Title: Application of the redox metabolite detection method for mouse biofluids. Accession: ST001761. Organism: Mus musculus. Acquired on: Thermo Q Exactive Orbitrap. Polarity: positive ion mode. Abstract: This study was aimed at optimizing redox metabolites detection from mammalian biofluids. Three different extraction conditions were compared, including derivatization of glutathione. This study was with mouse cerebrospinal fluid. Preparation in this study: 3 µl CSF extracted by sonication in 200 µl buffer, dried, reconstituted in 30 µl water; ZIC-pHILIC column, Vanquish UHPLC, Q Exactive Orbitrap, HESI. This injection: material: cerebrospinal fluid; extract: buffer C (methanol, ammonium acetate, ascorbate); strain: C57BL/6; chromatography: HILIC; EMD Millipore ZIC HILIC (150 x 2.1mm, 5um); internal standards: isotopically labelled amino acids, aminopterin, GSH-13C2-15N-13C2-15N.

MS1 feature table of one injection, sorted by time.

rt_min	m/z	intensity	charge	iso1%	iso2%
9.77	221.074	2.2e4	-	-	-
9.80	204.087	6.3e4	-	-	-
9.80	156.149	4.6e4	-	-	-
9.80	138.091	3.7e4	-	-	-
9.80	124.041	3.7e4	-	-	-
9.80	380.336	3.6e4	-	-	-
9.80	230.140	3.4e4	-	-	-
9.80	166.046	3.1e4	-	-	-
9.80	277.179	3.0e4	-	-	-
9.80	211.169	2.7e4	-	-	-
9.80	80.049	2.6e4	-	-	-
9.80	111.055	2.4e4	-	-	-
9.80	91.054	2.3e4	-	-	-
9.82	448.290	8.0e4	-	-	-
9.82	214.059	6.3e4	-	-	-
9.82	435.300	5.4e4	-	-	-
9.82	196.980	4.8e4	-	-	-
9.82	125.038	4.8e4	-	-	-
9.82	151.112	4.0e4	-	-	-
9.82	185.165	3.6e4	-	-	-
9.82	252.972	3.2e4	-	-	-
9.82	400.305	2.8e4	-	-	-
9.82	206.055	2.7e4	-	-	-
9.82	448.349	2.7e4	-	-	-
9.82	614.482	2.7e4	-	-	-
9.82	159.157	2.5e4	-	-	-
9.82	183.101	2.4e4	-	-	-
9.82	405.299	2.3e4	-	-	-
9.82	293.989	2.3e4	-	-	-
9.82	131.086	2.2e4	-	-	-
9.82	247.226	2.2e4	-	-	-
9.82	183.019	1.9e4	-	-	-
9.85	136.060	7.5e4	-	-	-
9.85	100.024	4.0e4	-	-	-
9.85	278.012	3.6e4	-	-	-
9.85	186.185	3.2e4	-	-	-
9.85	556.441	3.2e4	-	-	-
9.85	162.099	2.8e4	-	-	-
9.85	314.146	2.6e4	-	-	-
9.85	217.107	2.6e4	-	-	-
